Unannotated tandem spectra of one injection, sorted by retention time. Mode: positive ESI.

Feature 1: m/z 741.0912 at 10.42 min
mz: [157.1055,389.2115,403.2077,409.2291,419.2211,424.2295,433.2295,438.2455,460.2512,490.2571,490.7621,504.2718,525.3074,526.7952,548.2977,563.3227,577.3158,583.3303,677.7253,679.3917,692.0620,692.3968,692.7327,693.0703,738.0840,738.4280,739.4272,741.0922]
intensity: [0.009,0.009,0.009,0.010,0.010,0.010,0.010,0.013,0.008,0.009,0.008,0.009,0.011,0.009,0.008,0.010,0.009,0.009,0.013,0.011,0.026,0.019,0.025,0.009,0.010,0.008,0.009,1.000]

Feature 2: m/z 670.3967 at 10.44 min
mz: [117.0789,175.1161,313.1656,331.1722,361.1830,366.1938,373.1964,380.2096,395.2115,409.2262,409.7304,415.2191,419.2181,424.2315,424.7301,438.2519,447.2474,453.2456,460.2508,467.2623,477.2556,482.2661,482.7679,496.2781,505.2840,511.2827,540.3051,628.6962]
intensity: [0.604,0.475,0.403,0.421,0.397,0.468,0.424,0.607,1.000,0.602,0.451,0.400,0.593,0.667,0.547,0.728,0.827,0.541,0.501,0.593,0.513,0.798,0.540,0.407,0.434,0.444,0.621,0.594]

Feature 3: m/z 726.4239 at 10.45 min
mz: [99.0706,115.0643,186.1075,233.1516,352.1816,380.7077,395.2146,402.2298,409.2286,419.2173,447.2514,463.2428,467.2621,468.2554,475.7634,482.2792,505.2898,526.2887,555.3115,555.8126,621.3633,677.3948,677.7260,678.0607,678.3982,679.4011,709.4039,726.4253]
intensity: [0.009,0.009,0.007,0.010,0.007,0.009,0.008,0.010,0.011,0.008,0.011,0.008,0.013,0.012,0.008,0.011,0.008,0.008,0.009,0.013,0.007,0.018,0.030,0.018,0.015,0.011,0.015,1.000]

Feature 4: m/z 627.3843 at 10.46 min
mz: [117.0821,175.1177,186.1059,313.1714,331.1800,342.1874,380.2100,389.2167,408.2180,409.2290,409.7299,438.2500,438.7528,447.2532,467.2656,496.2837,503.2706,505.2901,506.2918,545.3154,563.3257,564.3322,603.3500,609.0834,621.3608]
intensity: [0.392,0.378,0.430,0.633,0.397,0.375,0.427,1.000,0.381,0.806,0.392,0.614,0.556,0.871,0.518,0.381,0.356,0.589,0.564,0.455,0.619,0.370,0.427,0.367,0.556]

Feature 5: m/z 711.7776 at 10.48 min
mz: [108.0815,115.0672,117.0848,157.1154,233.1629,373.2133,388.2188,389.2325,417.2453,433.2541,438.7620,447.2678,463.2635,475.2832,482.7831,524.3092,662.7470,663.0834,663.4153,663.7443,678.4099,678.6563,680.4318,692.0996,692.4258,709.4354,709.6990,711.7787]
intensity: [0.016,0.018,0.026,0.019,0.017,0.013,0.013,0.020,0.018,0.013,0.014,0.019,0.014,0.020,0.016,0.015,0.039,0.055,0.049,0.017,0.013,0.017,0.015,0.018,0.014,0.015,0.014,1.000]

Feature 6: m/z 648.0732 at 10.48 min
mz: [108.0784,115.0694,175.1253,186.1119,201.1026,233.1574,351.2009,371.2167,380.2254,380.7288,389.2289,409.2419,438.2631,438.7661,447.2722,448.2733,467.2860,496.3016,505.3101,554.8348,563.3500,621.3845,628.7277,629.0551,644.0627,645.6629,645.8975,648.0727]
intensity: [0.018,0.044,0.020,0.025,0.017,0.024,0.020,0.020,0.018,0.017,0.018,0.026,0.035,0.027,0.034,0.018,0.033,0.017,0.025,0.023,0.026,0.029,0.020,0.035,0.017,0.018,0.022,1.000]

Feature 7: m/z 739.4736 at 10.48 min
mz: [313.1832,374.2119,389.2279,403.2294,409.2416,432.2487,435.2386,447.2682,461.2659,461.7687,490.2858,490.7790,497.2929,505.3090,525.3181,563.3535,577.3412,577.8439,621.3847,663.0762,679.4207,692.0980,692.4280,735.7822,736.1240,736.4498,737.4628]
intensity: [0.459,0.507,0.564,0.514,0.428,0.670,0.432,0.853,0.663,0.545,0.774,0.489,0.471,0.966,0.473,0.461,0.428,0.532,0.529,0.423,0.713,0.853,0.491,0.613,1.000,0.681,0.573]

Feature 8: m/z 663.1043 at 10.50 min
mz: [351.7176,373.2271,375.2262,389.2452,402.2529,409.2579,409.7567,431.2663,433.2679,438.2773,438.7820,447.2822,460.2895,460.7942,467.3009,489.3121,489.8155,491.3090,505.3264,518.3300,547.3486,549.3477,563.3663,607.3892,621.4066,663.1045]
intensity: [0.005,0.007,0.009,0.007,0.009,0.006,0.006,0.006,0.009,0.007,0.007,0.014,0.011,0.006,0.006,0.007,0.007,0.008,0.008,0.005,0.006,0.007,0.009,0.008,0.007,1.000]

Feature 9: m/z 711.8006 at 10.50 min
mz: [157.1183,175.1305,186.1182,313.1919,347.1980,380.2411,389.2444,402.2501,417.2562,438.2771,446.2747,447.2846,453.2853,463.2753,467.3005,475.2929,504.3224,505.3231,563.3676,591.8798,621.4112,662.7656,663.1024,663.4352,663.7664,679.4449,680.4502,711.8007]
intensity: [0.010,0.015,0.010,0.008,0.009,0.008,0.012,0.009,0.008,0.010,0.009,0.014,0.010,0.015,0.008,0.017,0.008,0.011,0.010,0.009,0.012,0.012,0.021,0.034,0.008,0.015,0.008,1.000]

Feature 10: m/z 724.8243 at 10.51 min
mz: [157.1213,313.1916,331.2028,351.2182,380.2417,381.2306,389.2427,391.2217,438.2817,439.2732,439.7667,446.2757,447.2825,449.2637,467.2954,468.2904,497.3156,505.3206,525.3434,526.3273,563.3615,584.3764,677.4418,677.7745,678.1136,679.4492,721.4684,721.8007]
intensity: [0.583,0.634,0.571,0.582,0.554,0.830,0.888,0.772,0.541,0.619,0.538,0.501,0.627,0.500,0.751,0.583,0.917,0.694,0.495,0.733,0.525,0.667,0.833,0.553,0.507,0.765,1.000,0.864]

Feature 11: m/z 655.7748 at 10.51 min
mz: [115.0716,117.0878,175.1311,317.1894,351.2170,373.2292,375.2310,380.2361,389.2422,402.2504,402.7527,409.2592,431.2704,431.7736,433.2688,438.2799,438.7803,447.2854,460.2932,467.3001,489.3089,491.3090,496.3209,505.3265,518.8320,525.3370,525.8386,547.8479]
intensity: [0.421,0.625,0.404,0.346,0.556,0.392,0.673,1.000,0.571,0.602,0.463,0.844,0.985,0.413,0.557,0.693,0.533,0.623,0.452,0.494,0.424,0.382,0.493,0.372,0.381,0.424,0.377,0.362]

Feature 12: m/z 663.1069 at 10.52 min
mz: [117.0900,313.1934,375.2315,380.2391,389.2445,402.2516,409.2611,431.2762,433.2714,438.2805,447.2873,460.2923,489.3087,491.3126,505.3310,518.3404,547.3563,547.8560,549.3535,563.3700,607.3894,621.4076,663.1070]
intensity: [0.008,0.007,0.011,0.009,0.013,0.014,0.010,0.010,0.017,0.008,0.014,0.009,0.007,0.008,0.006,0.010,0.007,0.006,0.006,0.007,0.009,0.007,1.000]

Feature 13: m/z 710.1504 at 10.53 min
mz: [99.0779,117.0888,359.2187,389.2440,395.2465,405.2438,409.2594,417.2566,417.7629,438.2787,446.2744,446.7801,447.2824,467.3018,475.2966,475.7954,504.3195,504.8199,505.3239,533.3375,621.4061,637.4029,662.7733,663.1037,663.4374,663.7742,664.1061,679.4483]
intensity: [0.190,0.281,0.177,0.234,0.275,0.207,0.254,0.244,0.223,0.429,0.427,0.224,0.275,0.188,0.349,0.229,0.265,0.184,0.305,0.328,0.371,0.179,0.900,1.000,0.639,0.300,0.189,0.248]

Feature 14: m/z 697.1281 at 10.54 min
mz: [87.0413,108.0822,186.1195,366.2284,366.7328,389.2450,419.2573,424.2664,438.2843,447.2810,453.2869,477.2934,496.3298,505.3195,521.3349,563.3702,593.3746,621.4080,627.4070,648.0968,648.4315,648.7665,649.0920,649.4356,677.7775,679.4482,697.1282]
intensity: [0.011,0.016,0.014,0.011,0.011,0.019,0.011,0.012,0.017,0.018,0.020,0.011,0.010,0.012,0.012,0.014,0.019,0.013,0.011,0.017,0.045,0.034,0.016,0.015,0.016,0.013,1.000]

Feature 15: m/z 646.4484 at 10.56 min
mz: [117.0899,157.1017,175.1311,313.1962,331.2062,351.2208,371.2373,380.2412,389.2483,390.2478,409.2622,438.2841,438.7834,447.2889,467.3064,467.8078,496.3234,496.8271,505.3301,506.3334,525.3437,525.8497,563.3691,621.4114,622.4190]
intensity: [0.511,0.369,0.370,0.447,0.334,0.505,0.341,0.527,0.868,0.387,0.791,0.738,0.451,0.925,0.736,0.467,0.591,0.379,0.838,0.376,0.416,0.365,1.000,0.562,0.313]

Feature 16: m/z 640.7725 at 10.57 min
mz: [117.0892,175.1324,313.1952,331.2082,342.2139,351.2228,371.2392,380.2422,380.7418,389.2457,409.2624,409.7621,410.2684,438.2841,438.7873,447.2884,467.3043,467.8037,496.3247,496.8251,505.3341,506.3296,525.3453,525.8396,545.3618,554.8690,563.3725,603.4007]
intensity: [0.293,0.350,0.559,0.377,0.362,0.459,0.283,0.603,0.395,1.000,0.979,0.595,0.337,0.955,0.627,0.854,0.919,0.289,0.533,0.364,0.671,0.278,0.536,0.339,0.366,0.330,0.367,0.301]

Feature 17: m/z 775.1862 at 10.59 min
mz: [87.0448,99.0810,117.0915,157.1213,342.2332,344.7238,403.2441,409.7781,417.2694,424.2715,447.2933,454.2831,518.3345,519.3332,599.3847,622.4102,648.4357,653.4163,696.7912,697.1377,711.4730,711.8072,712.1445,726.1531,726.4896,726.8217,727.1526,775.1862]
intensity: [0.017,0.015,0.015,0.015,0.016,0.015,0.015,0.017,0.015,0.017,0.021,0.015,0.020,0.018,0.017,0.016,0.016,0.021,0.025,0.029,0.045,0.034,0.017,0.052,0.028,0.047,0.031,1.000]

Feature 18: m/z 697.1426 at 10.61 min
mz: [175.1348,361.2203,366.2292,389.2534,395.2504,424.2723,424.7724,438.2914,447.2939,453.2910,453.7939,467.3095,477.3009,482.3136,505.3352,511.3369,511.8375,554.3784,563.3795,593.3909,621.4192,648.1153,648.4407,648.7763,649.1119,651.4337,679.4588,697.1432]
intensity: [0.006,0.007,0.009,0.008,0.009,0.011,0.009,0.012,0.010,0.009,0.007,0.009,0.006,0.008,0.006,0.009,0.006,0.007,0.008,0.006,0.010,0.010,0.015,0.021,0.007,0.006,0.012,1.000]

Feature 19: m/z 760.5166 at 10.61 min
mz: [117.0906,175.1328,359.7256,388.2499,432.7852,435.2516,446.2883,461.3024,475.3047,477.3056,482.3214,504.8383,527.3430,591.3831,598.3911,648.7825,667.4307,696.8093,697.1459,697.4715,711.4810,711.8165,712.1500,712.4853,712.8227,725.4811,758.4943,760.5165]
intensity: [0.014,0.015,0.013,0.012,0.012,0.013,0.012,0.013,0.017,0.016,0.017,0.014,0.014,0.012,0.014,0.013,0.013,0.020,0.024,0.023,0.042,0.051,0.054,0.032,0.015,0.015,0.016,1.000]

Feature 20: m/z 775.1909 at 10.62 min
mz: [117.0911,151.0844,373.2421,380.2493,389.2547,396.2390,438.7900,447.2864,454.2835,454.7965,460.2942,479.2845,483.3065,497.3205,541.8482,548.8658,648.4420,696.8115,697.1447,697.4749,697.8163,711.4686,711.8198,712.4535,726.4849,726.8317,727.1581,775.1895]
intensity: [0.018,0.016,0.015,0.016,0.022,0.031,0.018,0.019,0.016,0.015,0.016,0.020,0.020,0.017,0.024,0.019,0.017,0.017,0.019,0.018,0.016,0.020,0.019,0.018,0.029,0.026,0.016,1.000]

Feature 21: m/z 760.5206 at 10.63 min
mz: [117.0920,133.0831,374.2311,389.2527,403.2543,403.7590,410.2653,417.7715,424.2841,431.2831,438.8006,439.2942,447.2947,461.2976,489.3322,497.3228,505.3400,519.3336,548.3646,549.3643,563.3778,637.4184,696.8186,711.4859,711.8232,712.1541,712.4903,760.5229]
intensity: [0.016,0.012,0.015,0.012,0.021,0.011,0.010,0.011,0.010,0.018,0.011,0.012,0.018,0.011,0.010,0.010,0.023,0.010,0.017,0.010,0.009,0.012,0.013,0.015,0.022,0.022,0.010,1.000]

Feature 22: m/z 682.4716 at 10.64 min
mz: [108.0853,117.0937,157.1248,175.1322,317.1922,373.2406,375.2401,402.2616,409.2684,431.2802,433.2867,438.2913,447.2988,460.3096,460.8036,467.3084,487.3266,489.3247,491.3228,496.3356,505.3424,525.8553,548.3755,563.3776,621.4213,665.4464,678.9572,682.4716]
intensity: [0.009,0.016,0.010,0.010,0.009,0.009,0.012,0.012,0.014,0.011,0.009,0.020,0.016,0.018,0.009,0.009,0.009,0.019,0.010,0.011,0.009,0.009,0.009,0.009,0.009,0.011,0.011,1.000]

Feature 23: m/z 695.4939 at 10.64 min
mz: [117.0914,186.1230,313.2015,380.2507,389.2588,395.2558,409.2710,424.2759,438.2923,447.2979,453.2986,482.3158,491.3190,511.3404,511.8372,563.3746,621.4295,648.1122,648.4490,648.7799,649.1206,651.4383,679.4651,692.9637,693.2117,693.4550,693.7081,693.9579]
intensity: [0.333,0.240,0.264,0.264,0.437,0.272,0.299,0.460,0.316,0.330,0.362,0.310,0.244,0.293,0.223,0.233,0.314,1.000,0.670,0.406,0.312,0.272,0.411,0.251,0.604,0.414,0.415,0.218]

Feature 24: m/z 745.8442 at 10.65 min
mz: [99.0838,117.0898,157.1007,157.1218,344.2207,389.2524,417.2538,438.2897,439.2876,453.2983,482.3132,482.8281,525.8492,526.8403,555.3646,563.3814,682.1375,696.8140,697.1462,697.4774,697.8149,698.1481,698.4861,709.4785,715.5304,726.1555,737.5093,745.8458]
intensity: [0.013,0.013,0.011,0.013,0.013,0.019,0.013,0.012,0.013,0.021,0.012,0.015,0.015,0.012,0.014,0.011,0.021,0.057,0.083,0.102,0.043,0.029,0.015,0.016,0.011,0.018,0.011,1.000]

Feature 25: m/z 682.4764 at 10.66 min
mz: [108.0860,117.0926,186.1302,313.2009,371.2512,375.2410,380.2482,389.2581,402.2594,409.2748,409.7752,431.2877,433.2866,438.2954,447.3011,496.3377,505.3415,518.8472,525.3585,547.3705,563.3842,607.4143,621.4293,663.1224,665.4561,679.4754,682.4767]
intensity: [0.007,0.009,0.008,0.007,0.008,0.007,0.008,0.009,0.010,0.008,0.009,0.015,0.012,0.008,0.015,0.009,0.011,0.007,0.007,0.009,0.008,0.010,0.008,0.007,0.010,0.008,1.000]

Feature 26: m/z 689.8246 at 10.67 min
mz: [115.0781,117.0914,361.2318,366.2362,373.2457,380.2564,381.2553,389.2550,395.7672,419.2674,424.2796,433.2845,453.3000,453.8127,460.3094,467.3202,477.3101,482.3236,482.8261,496.3415,496.8351,511.3432,540.3654,648.1186,648.4554,667.4630,667.7986,687.4730]
intensity: [0.413,0.621,0.417,0.571,0.798,0.450,0.436,0.573,0.583,0.617,0.943,0.546,0.974,0.438,0.476,0.458,0.621,1.000,0.566,0.568,0.462,0.774,0.530,0.986,0.784,0.923,0.607,0.490]

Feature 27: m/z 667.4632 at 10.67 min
mz: [108.0922,117.0938,157.1061,175.1369,197.1214,244.1717,331.2210,371.2419,380.2493,389.2603,400.7718,409.2690,429.2881,431.2606,438.7970,447.3002,467.3145,467.8176,496.3372,505.3441,525.3607,563.3909,621.4320,648.1177,648.4509,648.7874,663.8077,667.4653]
intensity: [0.015,0.028,0.016,0.016,0.014,0.015,0.020,0.014,0.015,0.023,0.015,0.026,0.015,0.015,0.017,0.021,0.034,0.017,0.015,0.021,0.019,0.017,0.014,0.031,0.092,0.043,0.014,1.000]

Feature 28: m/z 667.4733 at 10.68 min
mz: [108.0870,117.0947,157.1277,175.1400,380.2520,389.2620,409.2754,438.3017,438.7993,447.3057,467.8210,505.3495,506.3556,526.8611,554.3952,563.3963,621.4341,622.4348,648.1234,648.4620,648.8010,662.4717,663.1875,665.4648,667.4730]
intensity: [0.020,0.016,0.013,0.016,0.013,0.025,0.015,0.017,0.022,0.049,0.015,0.028,0.013,0.014,0.015,0.021,0.016,0.030,0.038,0.037,0.017,0.017,0.013,0.019,1.000]

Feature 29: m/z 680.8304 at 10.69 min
mz: [117.0936,313.2061,331.2182,373.2481,375.2467,389.2639,402.2710,409.2757,431.2921,433.2883,438.2983,447.3094,460.3141,467.3193,489.3366,491.3317,496.3438,496.8482,525.3618,549.3763,563.3906,621.4338,665.4648]
intensity: [0.511,0.488,0.549,0.742,0.568,0.893,0.514,1.000,0.789,0.713,0.868,0.792,0.618,0.712,0.568,0.524,0.558,0.489,0.546,0.571,0.876,0.824,0.651]

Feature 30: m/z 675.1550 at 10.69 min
mz: [117.0943,175.1364,179.1218,197.1218,371.2501,373.2449,373.7505,375.2466,380.2564,380.7590,389.2609,402.2690,409.2785,431.2873,431.7921,433.2902,438.2948,438.8018,447.3050,460.3144,460.8120,467.3202,467.8195,489.3306,496.3482,505.3462,547.3746,621.4429]
intensity: [0.718,0.320,0.333,0.317,0.411,0.487,0.313,0.500,0.313,0.346,0.491,0.887,0.631,0.713,0.560,0.424,0.411,0.595,0.560,0.535,0.585,0.835,0.417,1.000,0.379,0.420,0.395,0.482]

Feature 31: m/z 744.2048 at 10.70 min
mz: [115.0783,352.2208,380.2611,405.2600,409.2764,410.2710,417.2780,431.2925,438.2992,439.2914,446.3023,447.3095,467.3233,467.8239,468.3118,497.3301,504.3394,507.3315,563.3939,679.4776,696.8238,697.1595,697.4891,697.8260,740.5133,740.8497,741.5156,741.8596]
intensity: [0.542,0.331,0.500,0.326,0.413,0.501,0.511,0.363,0.315,0.351,0.341,0.357,0.520,0.313,0.495,0.399,0.432,0.365,0.436,0.351,0.690,1.000,0.714,0.546,0.678,0.360,0.577,0.322]

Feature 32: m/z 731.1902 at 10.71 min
mz: [87.0477,117.0958,179.1247,215.1519,359.2288,433.2968,438.3062,446.3032,446.8103,475.3210,477.3197,489.3387,511.8521,518.3538,521.3517,525.3683,533.3647,563.3978,591.4000,623.4337,679.4863,682.1531,682.4900,682.8247,683.1586,683.4979,731.1903]
intensity: [0.011,0.015,0.011,0.010,0.010,0.014,0.013,0.013,0.010,0.015,0.010,0.013,0.010,0.011,0.010,0.010,0.010,0.010,0.010,0.010,0.015,0.038,0.031,0.040,0.023,0.013,1.000]

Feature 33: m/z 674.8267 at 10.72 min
mz: [117.0957,175.1417,186.1312,233.1862,351.2390,373.2538,375.2526,380.2590,389.2659,409.2830,431.2960,431.8011,433.2924,438.3024,447.3134,460.3213,460.8180,467.3269,489.3399,505.3514,518.3625,525.3710,547.3850,607.4266,665.4705,671.2195,671.7158,672.7980]
intensity: [0.824,0.549,0.538,0.523,0.478,0.882,1.000,0.623,0.515,0.739,0.705,0.491,0.813,0.969,0.922,0.600,0.668,0.745,0.783,0.551,0.522,0.533,0.538,0.516,0.583,0.496,0.503,0.502]

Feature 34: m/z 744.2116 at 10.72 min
mz: [115.0789,117.0949,313.2132,359.2417,381.2491,391.2438,409.2808,410.2730,417.2810,438.3021,439.2972,447.3087,468.3217,497.3375,504.3463,505.3518,526.3648,584.4121,621.4413,679.4878,696.8243,697.1631,697.5031,697.8306,723.5117,737.5238,740.8511,741.1966]
intensity: [0.404,0.519,0.456,0.429,0.418,0.433,0.637,0.712,0.411,0.478,0.379,0.627,0.416,0.518,0.394,0.562,0.434,0.359,0.443,0.365,0.577,1.000,0.566,0.496,0.383,0.449,0.813,0.802]

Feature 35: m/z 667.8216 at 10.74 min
mz: [117.0965,313.2130,331.2239,351.2413,371.2579,380.2633,380.7657,389.2711,409.2875,409.7885,438.3108,438.8101,447.3145,448.3188,467.3276,467.8341,496.3536,496.8557,505.3573,525.3773,563.4055,621.4467,622.4558,667.8220]
intensity: [0.007,0.010,0.008,0.007,0.011,0.012,0.009,0.015,0.017,0.007,0.020,0.008,0.020,0.009,0.010,0.007,0.014,0.007,0.018,0.009,0.007,0.013,0.009,1.000]

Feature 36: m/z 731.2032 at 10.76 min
mz: [117.0985,359.2411,379.7518,405.2666,409.2935,417.2873,438.3117,446.3068,447.3187,467.3349,475.3318,482.3357,496.3545,496.8586,504.3562,505.3633,533.3738,533.8779,563.4091,621.4539,637.4453,667.4857,667.8243,682.1673,682.5024,682.8341,683.1686,731.2039]
intensity: [0.011,0.012,0.007,0.008,0.010,0.010,0.009,0.009,0.012,0.011,0.013,0.009,0.008,0.007,0.018,0.010,0.011,0.008,0.009,0.007,0.011,0.008,0.009,0.012,0.018,0.022,0.012,1.000]

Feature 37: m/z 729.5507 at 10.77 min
mz: [99.0834,197.1268,351.2513,388.2629,389.2715,405.2672,409.7883,431.3035,438.3106,446.3083,446.8048,447.3184,475.3323,496.3515,496.8627,504.3579,504.8591,505.3588,533.3735,579.4125,591.4200,621.4487,637.4384,682.1661,682.5038,682.8363,683.1728,726.5314]
intensity: [0.213,0.294,0.276,0.381,0.389,0.352,0.238,0.219,0.286,0.393,0.295,0.326,0.264,0.230,0.225,0.213,0.264,0.250,0.228,0.203,0.208,0.267,0.207,1.000,0.991,0.686,0.225,0.225]

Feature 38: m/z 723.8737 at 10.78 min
mz: [117.0976,175.1429,186.1350,191.1366,388.2621,389.2715,409.2917,417.2851,417.7884,419.2861,431.3074,446.3153,447.3147,453.3213,463.3090,475.3326,504.8561,505.3673,547.3968,554.8997,667.4910,667.8248,668.1597,668.4963,682.1718,682.4976,695.4918,721.5106]
intensity: [0.150,0.146,0.144,0.177,0.143,0.182,0.130,0.146,0.128,0.173,0.121,0.295,0.188,0.126,0.127,0.125,0.164,0.203,0.123,0.120,0.625,1.000,0.696,0.364,0.188,0.305,0.124,0.171]

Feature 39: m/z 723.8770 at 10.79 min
mz: [133.0923,186.1350,233.1912,375.2580,380.2720,408.2802,417.2911,446.3111,447.3207,467.3360,475.3347,482.3413,496.3611,504.3581,533.3771,591.9242,637.4485,667.4954,667.8273,668.1626,668.5009,668.8250,682.1652,682.5035,682.8400,701.8536,721.8618,722.2094]
intensity: [0.130,0.151,0.140,0.133,0.178,0.146,0.171,0.256,0.158,0.133,0.203,0.220,0.222,0.182,0.136,0.136,0.140,0.494,1.000,0.500,0.259,0.168,0.430,0.191,0.195,0.132,0.151,0.182]

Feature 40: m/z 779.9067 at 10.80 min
mz: [99.0884,363.2398,388.2615,405.2640,409.7901,467.3235,475.3333,490.3540,570.3999,580.4142,586.8595,635.4610,667.4889,667.8271,668.1465,668.4881,668.8286,682.1636,716.1802,716.5250,716.8570,730.8768,731.2047,731.5345,731.8685,732.1998,732.5416,779.9054]
intensity: [0.036,0.046,0.040,0.034,0.036,0.042,0.053,0.040,0.039,0.035,0.035,0.043,0.132,0.110,0.042,0.090,0.045,0.038,0.040,0.083,0.043,0.191,0.323,0.266,0.158,0.117,0.082,1.000]

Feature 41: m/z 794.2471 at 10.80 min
mz: [133.0987,151.0976,197.1226,381.2623,410.2785,460.3113,468.3328,510.3596,512.3467,541.3736,667.4910,667.8182,668.1624,668.4775,668.4852,682.1758,716.1986,716.5328,716.8582,731.2151,731.5361,745.5544,745.8839,746.2067,746.5372,746.8965,767.5486,794.2479]
intensity: [0.034,0.033,0.049,0.032,0.041,0.035,0.044,0.035,0.034,0.036,0.069,0.039,0.036,0.037,0.036,0.031,0.041,0.090,0.059,0.050,0.031,0.086,0.095,0.058,0.056,0.044,0.043,1.000]

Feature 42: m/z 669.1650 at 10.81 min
mz: [667.4950,669.1647]
intensity: [1.000,0.029]

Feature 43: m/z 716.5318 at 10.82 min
mz: [117.0974,157.1278,186.1348,361.2441,395.2731,395.7780,409.7931,419.2855,424.2929,424.8011,438.3145,447.3198,453.3215,467.3372,477.3311,482.3475,496.3590,505.3645,511.3701,563.4081,651.4727,667.4945,667.8280,668.1636,668.5020,668.8315,679.5015,716.5321]
intensity: [0.007,0.007,0.008,0.008,0.016,0.008,0.008,0.008,0.014,0.008,0.014,0.008,0.018,0.012,0.007,0.012,0.009,0.017,0.008,0.013,0.008,0.023,0.032,0.031,0.015,0.009,0.008,1.000]

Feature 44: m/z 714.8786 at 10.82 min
mz: [175.1429,361.2437,366.2560,380.2677,389.2740,395.2764,402.2843,419.2900,424.2971,438.3135,447.3219,453.3219,460.3305,477.3322,482.3404,496.3578,505.3678,511.3712,535.3786,563.4138,621.4562,667.4910,667.8305,668.1622,668.4949,668.8328,679.4978,711.8572]
intensity: [0.139,0.131,0.117,0.146,0.163,0.143,0.159,0.141,0.182,0.119,0.124,0.197,0.109,0.124,0.215,0.143,0.129,0.147,0.157,0.140,0.201,0.730,1.000,0.489,0.342,0.127,0.146,0.126]

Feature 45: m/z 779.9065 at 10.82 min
mz: [99.0847,117.0964,197.1280,333.2138,374.7497,424.2981,438.3167,447.3123,487.3556,490.3428,511.3697,540.3906,562.3966,583.4271,667.4969,667.8374,668.1624,668.5048,716.1857,716.4612,716.5400,730.8729,731.2035,731.5418,731.8727,732.2010,732.5536,779.9072]
intensity: [0.021,0.030,0.019,0.021,0.025,0.022,0.021,0.020,0.022,0.019,0.021,0.023,0.019,0.019,0.047,0.038,0.053,0.026,0.038,0.020,0.027,0.046,0.078,0.107,0.048,0.026,0.022,1.000]

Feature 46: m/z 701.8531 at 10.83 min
mz: [108.0948,115.0818,117.0975,158.9758,331.2283,372.2587,389.2769,409.2858,409.7896,433.3015,447.3229,460.3267,467.3397,489.3509,491.3474,505.3636,518.8710,547.4017,551.3982,563.4069,665.4770,667.8271,670.9897,682.1713,682.5041,682.8427,683.1755,701.8536]
intensity: [0.027,0.027,0.033,0.020,0.022,0.021,0.020,0.023,0.024,0.020,0.023,0.023,0.026,0.021,0.028,0.023,0.026,0.031,0.022,0.021,0.030,0.030,0.023,0.054,0.055,0.038,0.023,1.000]

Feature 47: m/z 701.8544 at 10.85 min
mz: [108.0912,115.0796,117.0991,157.1316,179.1271,186.1339,208.1543,233.1881,313.2177,331.2251,351.2428,375.2593,380.2711,389.2736,402.2864,409.2903,431.3056,438.3138,448.3262,467.3403,489.3472,549.3942,583.9300,665.4880,682.1744,682.5104,682.8337,701.8550]
intensity: [0.012,0.010,0.009,0.012,0.016,0.010,0.009,0.010,0.009,0.013,0.009,0.010,0.010,0.017,0.015,0.011,0.017,0.014,0.010,0.014,0.016,0.010,0.010,0.012,0.015,0.009,0.012,1.000]

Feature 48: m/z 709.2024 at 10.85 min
mz: [186.1343,255.1759,361.2426,366.2574,366.7597,371.2621,396.2709,402.2833,424.2955,431.8097,438.3126,438.8085,447.3206,453.3190,460.8329,467.3333,477.3341,482.3423,482.8479,489.3449,496.3596,505.3658,511.3652,540.3882,547.4013,667.4943,667.8276,707.1771]
intensity: [0.230,0.238,0.346,0.336,0.364,0.294,0.254,0.219,0.347,0.247,0.359,0.352,0.403,0.626,0.292,0.362,0.295,0.610,0.375,0.222,0.477,0.255,0.291,0.393,0.278,1.000,0.812,0.307]

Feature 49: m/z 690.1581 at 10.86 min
mz: [215.1704,226.9617,313.2247,342.2347,380.2675,409.2932,429.3245,447.3204,448.3169,467.3389,667.4940,667.8295,668.1618,668.5010,668.8287,669.1616,671.2327,679.5016,683.5882,686.0125,686.5032,686.8404,687.1789,687.5123,687.8478,688.0201,688.1788,688.2546]
intensity: [0.052,0.052,0.051,0.062,0.068,0.056,0.055,0.055,0.051,0.080,0.727,1.000,0.569,0.173,0.052,0.089,0.070,0.051,0.060,0.056,0.159,0.465,0.844,0.506,0.410,0.071,0.157,0.103]

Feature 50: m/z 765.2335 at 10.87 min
mz: [117.0964,197.1302,233.1873,343.2255,381.2582,409.3030,410.2855,433.3074,439.8091,453.3291,477.3252,482.3455,489.3532,511.3767,526.8725,584.4205,591.4416,686.8262,716.1992,716.5319,716.8639,717.2004,717.5345,717.8753,737.5536,760.3036,763.6756,765.2354]
intensity: [0.020,0.021,0.019,0.021,0.022,0.020,0.021,0.022,0.019,0.018,0.023,0.035,0.023,0.019,0.021,0.018,0.025,0.021,0.035,0.133,0.100,0.044,0.030,0.028,0.021,0.017,0.018,1.000]

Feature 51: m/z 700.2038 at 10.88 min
mz: [117.0987,331.2301,375.2599,380.2722,389.2775,402.7894,409.2908,409.7989,431.3053,434.3126,438.3173,438.8173,447.3132,460.3331,460.8344,467.3380,489.3519,496.3611,496.8643,505.3615,518.3783,607.4384,621.4548,679.5002,696.5030,696.7573,697.0065,697.8552]
intensity: [0.706,0.445,0.671,0.606,0.565,0.658,0.630,0.529,0.488,0.486,1.000,0.669,0.856,0.529,0.478,0.522,0.731,0.821,0.555,0.602,0.536,0.501,0.546,0.529,0.514,0.920,0.512,0.458]

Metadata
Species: Mus musculus
Acquired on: maXis
This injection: time: day after treatment: d11; material: feces; treatment stage: Post-treatment; method: C18 reverse phase, positive ESI LC-MS/MS; treatment: drinking water only (control)
Keywords: Metabolomics
